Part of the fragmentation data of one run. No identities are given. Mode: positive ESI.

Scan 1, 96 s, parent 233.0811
(101.9658, 50)|(116.0024, 40)|(143.1020, 30)|(150.9352, 25)|(155.0662, 49)|(204.0288, 36)|(205.2203, 10)|(216.0562, 33)
(233.0794, 100)

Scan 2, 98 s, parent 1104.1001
(181.0823, 18)|(183.0983, 100)|(184.0988, 13)|(185.0712, 20)|(285.1270, 19)|(323.0542, 16)|(412.9787, 14)|(501.1627, 21)
(830.9518, 22)|(944.9927, 15)

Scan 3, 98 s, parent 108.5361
(87.0073, 55)|(98.5102, 100)

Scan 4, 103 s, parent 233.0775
(83.0245, 19)|(191.0110, 35)|(199.1319, 32)|(200.0981, 29)|(205.0922, 27)|(211.0768, 52)|(217.1065, 21)|(223.2330, 47)
(225.0634, 21)|(233.0778, 100)

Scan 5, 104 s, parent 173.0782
(84.9264, 31)|(86.0568, 13)|(109.1026, 40)|(114.0913, 100)|(139.0831, 54)|(154.0924, 48)|(156.1102, 77)|(173.0789, 93)

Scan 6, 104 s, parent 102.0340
(79.0155, 45)|(86.0586, 25)|(88.0232, 100)|(97.0276, 50)|(100.0339, 55)

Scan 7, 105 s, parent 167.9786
(80.9956, 33)|(84.9575, 35)|(95.0861, 29)|(109.0630, 32)|(116.9615, 33)|(165.9782, 22)|(167.9767, 100)

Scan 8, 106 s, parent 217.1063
(99.0422, 37)|(105.0379, 45)|(137.0975, 59)|(157.0954, 38)|(183.1034, 100)|(184.1042, 38)|(199.0310, 50)|(201.1156, 52)
(213.9517, 41)|(217.1036, 71)

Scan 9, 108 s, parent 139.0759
(84.9602, 34)|(95.0531, 48)|(102.9701, 100)|(111.0169, 20)|(115.9660, 29)|(116.9630, 51)|(116.9753, 61)|(117.0109, 56)
(121.0393, 66)|(139.0784, 48)

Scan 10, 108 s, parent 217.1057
(106.9885, 36)|(125.0960, 85)|(171.1321, 47)|(177.9816, 57)|(181.1169, 48)|(183.1004, 100)|(183.1263, 45)|(205.0694, 57)
(210.0354, 62)|(217.1077, 79)

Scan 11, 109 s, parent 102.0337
(79.0187, 100)|(88.0219, 35)|(89.0891, 7)|(97.0238, 26)|(97.1285, 10)

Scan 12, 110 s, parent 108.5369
(86.0052, 18)|(87.0057, 99)|(88.0171, 21)|(90.9507, 51)|(96.0117, 100)|(98.0122, 74)|(99.0125, 92)|(100.0359, 76)

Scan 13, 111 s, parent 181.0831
(97.9711, 44)|(112.9545, 34)|(113.9603, 34)|(115.9768, 44)|(139.9613, 35)|(139.9800, 29)|(141.9606, 100)|(157.9861, 38)
(159.9680, 30)|(163.0434, 37)

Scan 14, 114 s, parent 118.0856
(80.6345, 18)|(118.0845, 100)

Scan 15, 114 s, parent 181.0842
(91.0341, 32)|(97.9681, 42)|(109.0629, 21)|(139.9660, 46)|(159.9687, 100)|(163.1220, 44)|(164.0653, 26)|(165.0573, 24)
(171.0852, 43)|(181.0836, 38)

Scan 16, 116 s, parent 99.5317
(90.5228, 100)|(99.5316, 90)

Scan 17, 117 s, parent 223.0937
(89.0554, 34)|(97.0639, 42)|(97.9670, 36)|(159.9643, 74)|(161.1402, 36)|(193.0580, 42)|(200.1011, 44)|(200.9850, 50)
(207.0538, 34)|(223.0927, 100)

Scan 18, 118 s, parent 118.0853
(80.9456, 49)|(99.0779, 52)|(100.9667, 49)|(107.9036, 52)|(118.0855, 100)

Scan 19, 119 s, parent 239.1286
(89.0629, 60)|(105.0359, 100)|(151.0184, 39)|(163.0677, 54)|(177.0230, 61)|(187.9463, 14)|(218.0274, 42)

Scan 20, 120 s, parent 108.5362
(87.0037, 100)|(88.0228, 94)|(90.9451, 71)|(91.9583, 89)|(95.0125, 88)

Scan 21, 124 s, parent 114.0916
(112.9588, 15)|(113.0264, 20)|(114.0304, 12)|(114.0920, 100)

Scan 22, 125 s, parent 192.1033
(88.0825, 37)|(135.0777, 45)|(146.9758, 40)|(147.9874, 56)|(149.0024, 36)|(167.9820, 73)|(170.9763, 42)|(172.9758, 50)
(182.9329, 37)|(192.1023, 100)

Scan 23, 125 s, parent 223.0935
(113.9668, 37)|(121.0975, 43)|(139.1465, 40)|(159.0976, 38)|(182.0923, 36)|(200.9710, 35)|(204.9643, 43)|(205.1607, 41)
(223.0924, 100)

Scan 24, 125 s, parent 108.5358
(82.9938, 15)|(90.9470, 20)|(98.5140, 100)|(99.7022, 13)|(100.0917, 25)|(104.5679, 11)

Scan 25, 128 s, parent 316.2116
(105.0379, 59)|(114.0962, 69)|(115.0473, 55)|(142.1382, 81)|(149.0611, 61)|(159.0635, 52)|(194.0563, 66)|(211.0711, 51)
(216.1235, 59)|(316.2112, 100)

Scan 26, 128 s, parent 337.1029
(123.0809, 50)|(137.0649, 66)|(180.0804, 43)|(254.1258, 36)|(272.0119, 34)|(283.1498, 34)|(301.1635, 33)|(302.1614, 35)
(319.2885, 34)|(337.1035, 100)

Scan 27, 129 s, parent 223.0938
(85.0657, 15)|(121.0975, 12)|(131.0760, 15)|(133.0452, 11)|(143.1093, 13)|(159.9639, 9)|(171.0569, 9)|(175.8849, 12)
(206.0786, 10)|(223.0961, 100)

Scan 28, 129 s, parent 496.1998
(115.0380, 25)|(133.0475, 26)|(140.8306, 29)|(184.1799, 32)|(185.0806, 100)|(242.1489, 25)|(283.1567, 24)|(305.1303, 24)
(306.1486, 25)|(318.1175, 30)

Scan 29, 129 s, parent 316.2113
(85.0987, 89)|(111.0527, 77)|(149.0596, 98)|(179.1081, 89)|(197.0839, 91)|(216.1242, 86)|(223.1738, 92)|(238.9546, 100)
(281.1398, 91)|(307.0710, 94)

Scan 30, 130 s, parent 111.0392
(87.0020, 44)|(88.0240, 96)|(94.9253, 16)|(96.0112, 41)|(97.0267, 37)|(98.8682, 18)|(99.0126, 100)|(99.0264, 18)

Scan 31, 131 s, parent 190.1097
(100.0817, 62)|(121.9653, 78)|(129.0907, 65)|(143.8188, 43)|(144.1001, 100)|(157.0779, 46)|(167.9665, 52)|(167.9845, 48)
(172.1140, 57)|(190.1082, 62)

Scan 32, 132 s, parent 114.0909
(94.0402, 6)|(114.0915, 100)

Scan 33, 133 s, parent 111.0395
(83.0517, 42)|(87.0015, 77)|(88.0217, 66)|(93.0712, 52)|(96.0089, 78)|(97.0267, 15)|(99.0114, 22)|(100.0300, 100)
(109.0402, 66)

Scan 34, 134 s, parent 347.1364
(110.0368, 26)|(153.0513, 37)|(154.1715, 29)|(170.0563, 29)|(185.0795, 100)|(213.0397, 25)|(218.0656, 31)|(284.1745, 25)
(311.1182, 33)|(313.1236, 23)

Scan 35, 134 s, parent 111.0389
(87.0000, 73)|(88.0266, 77)|(96.0073, 94)|(97.0287, 71)|(99.0153, 100)

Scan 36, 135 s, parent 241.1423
(107.0812, 36)|(109.0610, 32)|(139.0809, 39)|(157.9913, 39)|(161.0595, 58)|(163.0410, 40)|(163.1095, 36)|(197.1230, 39)
(215.0904, 50)|(241.1447, 100)

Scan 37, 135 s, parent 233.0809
(121.0625, 41)|(146.9951, 43)|(152.1100, 44)|(160.0922, 45)|(179.1135, 46)|(197.0812, 43)|(197.1091, 38)|(211.0511, 43)
(223.0195, 37)|(233.0807, 100)

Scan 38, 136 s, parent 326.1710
(109.0652, 26)|(139.0832, 22)|(184.0639, 23)|(196.1028, 23)|(280.1687, 100)|(280.2339, 26)|(317.1468, 25)|(324.1367, 26)
(324.1591, 41)|(326.1711, 81)

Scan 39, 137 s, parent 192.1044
(111.0464, 20)|(130.0243, 30)|(146.9710, 31)|(158.1962, 27)|(167.9743, 24)|(168.9754, 31)|(170.9763, 29)|(173.1275, 22)
(175.0949, 29)|(192.1028, 100)

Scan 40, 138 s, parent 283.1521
(103.0951, 100)|(111.0819, 78)|(115.0367, 84)|(150.0622, 96)|(165.1034, 93)|(211.1173, 84)|(241.0210, 85)|(241.8673, 88)
(254.7410, 96)|(267.1519, 79)

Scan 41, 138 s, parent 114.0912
(82.5361, 23)|(103.0104, 20)|(114.0912, 100)

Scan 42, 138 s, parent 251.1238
(81.0726, 34)|(161.0442, 40)|(182.9166, 33)|(198.1234, 34)|(205.0923, 28)|(217.1505, 32)|(227.0451, 32)|(233.1575, 38)
(235.1012, 29)|(251.1262, 100)

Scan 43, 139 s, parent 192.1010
(86.0974, 76)|(107.9283, 87)|(123.9691, 80)|(124.0377, 83)|(157.0181, 97)|(157.1203, 51)|(172.0331, 100)|(174.0100, 100)
(175.0789, 80)

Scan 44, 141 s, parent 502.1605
(140.0649, 51)|(219.0865, 37)|(241.1444, 42)|(283.2068, 37)|(402.0714, 44)|(474.0715, 37)|(483.3358, 46)|(485.2914, 40)
(499.2065, 41)|(502.1646, 100)

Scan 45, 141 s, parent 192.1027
(149.9892, 38)|(156.1773, 14)|(157.0879, 20)|(167.9742, 28)|(171.0152, 17)|(172.0697, 33)|(174.0651, 22)|(175.0920, 33)
(192.1016, 100)

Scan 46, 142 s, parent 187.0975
(79.0484, 38)|(81.0690, 37)|(95.0842, 69)|(123.0792, 100)|(123.1185, 39)|(143.1028, 40)|(145.1067, 38)|(151.0775, 37)
(154.0308, 43)|(187.0997, 66)

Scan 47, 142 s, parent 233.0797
(92.9485, 76)|(107.0503, 38)|(155.0688, 41)|(173.0569, 50)|(179.1090, 62)|(199.1365, 41)|(210.0760, 70)|(215.0611, 51)
(217.1091, 100)|(233.0795, 71)

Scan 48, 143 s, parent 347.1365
(109.1005, 55)|(121.1063, 58)|(127.0852, 55)|(153.0550, 60)|(172.1351, 91)|(185.0811, 100)|(187.1107, 57)|(211.0777, 86)
(294.1229, 63)|(328.6959, 59)

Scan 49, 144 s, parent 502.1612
(130.0947, 82)|(173.0125, 83)|(182.0602, 77)|(192.9669, 62)|(247.1270, 61)|(281.1134, 63)|(283.0131, 68)|(285.1206, 65)
(317.0833, 100)|(387.0004, 63)

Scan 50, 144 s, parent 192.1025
(99.1175, 22)|(110.0661, 18)|(125.0674, 19)|(143.0333, 17)|(157.0856, 21)|(161.0545, 18)|(167.9743, 20)|(178.0270, 15)
(187.9546, 16)|(192.1033, 100)

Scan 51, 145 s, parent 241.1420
(99.0502, 30)|(109.0673, 35)|(129.0560, 30)|(153.0899, 60)|(181.1225, 28)|(183.0351, 37)|(195.1241, 29)|(222.0794, 33)
(225.1122, 30)|(241.1420, 100)

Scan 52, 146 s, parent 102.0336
(83.2838, 27)|(88.0224, 100)|(89.6247, 12)|(90.6079, 24)|(97.0287, 34)|(99.5296, 78)

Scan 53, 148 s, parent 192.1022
(98.9355, 14)|(111.9659, 14)|(113.8925, 12)|(117.0885, 15)|(134.1044, 13)|(147.0481, 15)|(150.0696, 15)|(152.0561, 14)
(157.1229, 25)|(192.1016, 100)

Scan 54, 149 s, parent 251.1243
(109.0652, 20)|(144.1099, 17)|(161.0948, 14)|(162.1006, 15)|(169.0840, 21)|(192.9531, 14)|(204.1000, 23)|(208.1299, 15)
(220.1933, 16)|(251.1242, 100)

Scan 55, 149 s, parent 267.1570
(157.0880, 37)|(161.1377, 36)|(189.1228, 38)|(190.1028, 33)|(224.1401, 33)|(225.1174, 33)|(249.1499, 36)|(251.8495, 34)
(253.1225, 41)|(267.1587, 100)

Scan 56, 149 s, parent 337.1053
(115.0901, 70)|(138.1237, 67)|(176.0748, 71)|(191.1431, 67)|(241.1353, 56)|(267.1683, 47)|(283.1501, 56)|(318.1673, 46)
(330.8438, 71)|(337.1013, 100)

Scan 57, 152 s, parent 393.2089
(119.0498, 33)|(127.0783, 29)|(145.1042, 27)|(149.0229, 32)|(152.0535, 27)|(195.1239, 25)|(213.0396, 27)|(297.0858, 26)
(376.6556, 25)|(393.2092, 100)

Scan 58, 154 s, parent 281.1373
(114.0963, 26)|(123.0788, 29)|(153.0849, 25)|(158.0312, 23)|(165.0933, 28)|(216.9896, 28)|(247.1313, 25)|(249.0400, 26)
(263.0898, 26)|(281.1397, 100)

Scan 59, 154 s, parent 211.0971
(97.9709, 30)|(105.0339, 33)|(120.0889, 38)|(121.0035, 54)|(122.0247, 35)|(165.0908, 28)|(174.0154, 48)|(185.1254, 36)
(195.1296, 48)|(211.0939, 100)

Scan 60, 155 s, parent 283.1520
(127.0470, 16)|(143.0878, 17)|(149.1310, 15)|(185.1334, 16)|(186.9365, 18)|(193.0413, 17)|(219.1472, 16)|(265.1414, 24)
(281.1284, 17)|(283.1530, 100)

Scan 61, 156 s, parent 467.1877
(96.0500, 27)|(153.1315, 31)|(155.0712, 28)|(169.1303, 34)|(246.1495, 27)|(283.1699, 26)|(289.0374, 29)|(328.1010, 27)
(449.2502, 28)|(467.1876, 100)

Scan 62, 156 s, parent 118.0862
(76.7655, 21)|(116.2145, 6)|(118.0852, 100)

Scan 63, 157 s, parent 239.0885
(95.0861, 80)|(109.0692, 49)|(117.0755, 45)|(137.0532, 44)|(137.0835, 56)|(139.1089, 47)|(166.0396, 58)|(167.0735, 63)
(189.9026, 69)|(239.0861, 100)

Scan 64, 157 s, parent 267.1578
(151.0648, 25)|(167.0710, 28)|(173.0908, 24)|(203.0759, 23)|(212.8453, 30)|(213.1267, 36)|(221.0731, 28)|(249.1072, 40)
(250.1160, 37)|(267.1555, 100)

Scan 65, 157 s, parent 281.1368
(85.0272, 63)|(101.0565, 66)|(104.0785, 66)|(105.0318, 62)|(159.1276, 74)|(181.0608, 74)|(230.0927, 69)|(240.0929, 60)
(255.0870, 74)|(281.1395, 100)

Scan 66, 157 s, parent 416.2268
(192.1419, 30)|(202.1080, 45)|(211.0932, 33)|(219.0294, 29)|(231.1312, 24)|(260.0834, 24)|(267.1519, 25)|(363.1028, 24)
(401.1590, 25)|(416.2281, 100)

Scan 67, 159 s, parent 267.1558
(85.0657, 22)|(99.0439, 24)|(116.1139, 30)|(171.0777, 22)|(188.0772, 23)|(210.1337, 29)|(249.1157, 79)|(249.1408, 43)
(250.1099, 33)|(267.1563, 100)

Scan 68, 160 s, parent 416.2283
(123.0458, 44)|(123.1239, 36)|(161.1302, 31)|(202.1083, 50)|(205.0782, 32)|(236.9676, 30)|(265.1009, 32)|(313.0218, 32)
(376.9261, 34)|(416.2298, 100)

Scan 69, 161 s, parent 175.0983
(101.0606, 60)|(102.0242, 55)|(111.0820, 55)|(125.0584, 72)|(129.0921, 55)|(157.0849, 100)|(158.0038, 57)|(159.0781, 63)
(161.1021, 61)|(175.0970, 63)

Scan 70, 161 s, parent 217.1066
(111.0394, 25)|(119.0477, 20)|(127.0717, 15)|(155.0714, 23)|(173.0777, 23)|(173.0962, 22)|(174.0627, 16)|(186.0652, 19)
(194.9659, 15)|(217.1085, 100)

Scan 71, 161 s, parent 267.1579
(153.0733, 11)|(157.0859, 10)|(173.0569, 11)|(225.9025, 8)|(231.1241, 24)|(249.1122, 29)|(249.1522, 11)|(250.1149, 9)
(253.0529, 8)|(267.1592, 100)

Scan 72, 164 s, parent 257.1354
(95.0900, 36)|(111.0862, 33)|(137.0231, 27)|(144.9966, 45)|(150.0623, 29)|(193.0828, 27)|(204.1028, 35)|(239.1267, 34)
(240.1622, 29)|(257.1381, 100)

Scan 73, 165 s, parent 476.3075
(89.0580, 27)|(133.0844, 100)|(189.0517, 19)|(261.0686, 20)|(267.1564, 22)|(271.1864, 21)|(279.1358, 34)|(415.2484, 25)
(459.2783, 68)|(476.3082, 31)

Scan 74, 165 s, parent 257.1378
(99.0423, 26)|(155.0713, 28)|(163.1145, 30)|(174.0783, 30)|(177.1288, 27)|(181.0609, 26)|(181.1197, 26)|(211.9328, 29)
(223.1292, 31)|(257.1351, 100)

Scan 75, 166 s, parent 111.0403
(79.0236, 82)|(87.0037, 57)|(88.0228, 73)|(97.0267, 86)|(99.0126, 100)|(104.1414, 29)|(106.0305, 75)

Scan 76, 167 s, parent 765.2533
(249.0870, 46)|(359.1438, 42)|(365.2235, 40)|(369.2311, 42)|(471.0207, 58)|(602.2068, 62)|(603.2519, 41)|(662.2582, 43)
(731.0629, 43)|(765.2632, 100)

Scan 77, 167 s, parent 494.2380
(199.0768, 36)|(211.0764, 30)|(223.0852, 25)|(231.0587, 24)|(275.1291, 24)|(279.1396, 100)|(287.1177, 26)|(315.1590, 47)
(315.1940, 27)|(325.1157, 24)

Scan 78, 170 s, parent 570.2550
(98.0280, 30)|(181.0477, 45)|(182.0574, 30)|(219.1011, 100)|(237.1098, 30)|(249.1127, 46)|(283.1501, 47)|(307.1203, 52)
(367.2141, 30)|(559.5065, 35)

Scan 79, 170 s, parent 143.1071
(83.0898, 59)|(97.1064, 80)|(102.9680, 78)|(114.0623, 100)|(115.0751, 83)|(116.0132, 41)|(116.9014, 55)|(124.0157, 94)
(125.0938, 75)|(125.9894, 33)

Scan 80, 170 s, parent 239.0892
(105.0359, 34)|(109.1025, 23)|(120.0799, 34)|(141.0477, 26)|(162.0651, 26)|(169.0457, 35)|(170.0443, 25)|(209.0773, 29)
(221.0909, 28)|(239.0885, 100)

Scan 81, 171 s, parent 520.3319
(128.0056, 35)|(134.0890, 33)|(168.0670, 33)|(219.0997, 71)|(220.0707, 42)|(221.1737, 34)|(238.0825, 56)|(307.1131, 61)
(503.3047, 100)|(520.3387, 76)

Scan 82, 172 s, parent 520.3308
(133.0915, 52)|(137.0789, 48)|(169.0167, 48)|(204.1539, 51)|(215.1369, 49)|(257.0721, 52)|(307.1093, 100)|(356.1137, 51)
(365.0829, 56)|(507.5014, 47)

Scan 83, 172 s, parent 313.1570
(149.0620, 100)|(149.0873, 44)|(165.0779, 34)|(195.0796, 33)|(261.1457, 36)|(269.1214, 36)|(273.0983, 39)|(295.1907, 43)
(311.1461, 58)|(311.2936, 34)

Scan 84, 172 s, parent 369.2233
(109.1004, 30)|(139.0809, 24)|(165.0856, 27)|(169.1227, 26)|(262.2198, 32)|(274.7599, 24)|(335.1132, 29)|(367.1810, 53)
(367.2116, 31)|(369.2198, 100)

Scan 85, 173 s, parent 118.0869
(88.0228, 18)|(95.0319, 15)|(100.0260, 10)|(105.0135, 14)|(106.0141, 12)|(107.0153, 14)|(118.0853, 100)

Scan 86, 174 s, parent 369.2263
(101.0586, 31)|(134.1044, 35)|(193.8847, 29)|(195.1823, 27)|(236.1345, 65)|(282.0973, 26)|(309.1787, 27)|(354.9967, 33)
(367.2138, 29)|(369.2244, 100)

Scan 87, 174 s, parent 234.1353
(137.0766, 31)|(157.0880, 32)|(159.0620, 44)|(173.0778, 33)|(199.0956, 30)|(200.1320, 47)|(201.1288, 61)|(205.0183, 45)
(214.9212, 42)|(217.1062, 100)

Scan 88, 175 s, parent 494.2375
(115.8484, 54)|(167.1071, 53)|(179.0709, 62)|(223.0746, 54)|(237.0966, 53)|(279.1421, 93)|(280.1459, 75)|(297.1466, 100)
(315.1533, 54)|(324.1058, 57)

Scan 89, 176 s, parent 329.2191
(125.1073, 28)|(133.0636, 29)|(149.0578, 32)|(215.0495, 28)|(237.0913, 36)|(269.1052, 33)|(287.1249, 33)|(311.1288, 32)
(313.0886, 33)|(329.2148, 100)

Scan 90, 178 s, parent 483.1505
(138.0675, 43)|(153.1259, 45)|(163.0764, 39)|(181.0497, 100)|(182.0530, 79)|(207.0739, 44)|(259.0617, 38)|(313.0849, 38)
(343.0990, 61)|(438.2311, 39)

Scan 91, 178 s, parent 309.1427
(117.0540, 11)|(139.0501, 11)|(147.1156, 11)|(161.9386, 12)|(202.8522, 11)|(245.1525, 11)|(249.0870, 12)|(275.2122, 11)
(307.1132, 11)|(309.1441, 100)

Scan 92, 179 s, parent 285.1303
(148.1180, 12)|(208.1012, 11)|(211.0885, 12)|(221.1914, 18)|(226.1056, 14)|(233.1546, 14)|(238.0949, 12)|(267.1520, 12)
(280.0542, 15)|(285.1328, 100)

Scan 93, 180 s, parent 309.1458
(109.1025, 18)|(133.0635, 17)|(139.0476, 17)|(156.1202, 16)|(165.0677, 16)|(176.9886, 16)|(184.1286, 17)|(245.1152, 17)
(291.1427, 17)|(309.1427, 100)

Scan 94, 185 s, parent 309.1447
(114.0921, 5)|(127.1141, 5)|(139.0489, 8)|(171.1037, 4)|(241.0829, 5)|(255.1254, 5)|(265.1653, 5)|(290.1373, 4)
(307.1495, 10)|(309.1449, 100)

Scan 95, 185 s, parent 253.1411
(97.0601, 15)|(100.0738, 13)|(109.1005, 14)|(125.0985, 18)|(151.1187, 12)|(172.1168, 13)|(174.9687, 14)|(195.1130, 16)
(235.1289, 13)|(253.1403, 100)

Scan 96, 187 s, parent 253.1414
(93.0674, 26)|(155.1035, 21)|(173.9551, 22)|(205.1238, 24)|(207.1131, 24)|(214.1003, 27)|(235.1387, 28)|(236.1390, 29)
(237.1145, 29)|(253.1402, 100)

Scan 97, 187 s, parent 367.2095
(125.0989, 34)|(137.0604, 35)|(153.0923, 35)|(159.0200, 38)|(207.1417, 35)|(218.1279, 64)|(234.0602, 34)|(236.1404, 96)
(365.1930, 66)|(367.2083, 100)

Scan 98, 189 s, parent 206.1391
(97.0992, 24)|(127.0761, 28)|(139.0082, 26)|(171.1004, 72)|(174.0494, 32)|(184.0719, 35)|(189.1143, 100)|(189.1490, 46)
(190.1152, 69)|(196.0777, 25)

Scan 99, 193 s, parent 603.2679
(122.1081, 11)|(245.0691, 75)|(263.0829, 23)|(264.0734, 12)|(395.2036, 11)|(415.1636, 100)|(416.1678, 20)|(416.2354, 11)
(417.1670, 14)|(433.1674, 11)

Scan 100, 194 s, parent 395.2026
(101.0605, 37)|(162.8100, 37)|(203.1298, 37)|(205.1298, 100)|(206.1354, 34)|(211.0943, 33)|(219.1531, 35)|(297.0517, 30)
(393.1837, 43)|(395.2085, 56)

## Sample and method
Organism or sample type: Homo sapiens
Acquired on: maXis
Clinical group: healthy
Material: skin swab
Method: C18 reverse phase, ESI positive, maXis
Extract: ethanol-water (1:1)
Dataset: Metabolites of psoriasis vs healthy skin Pilot study
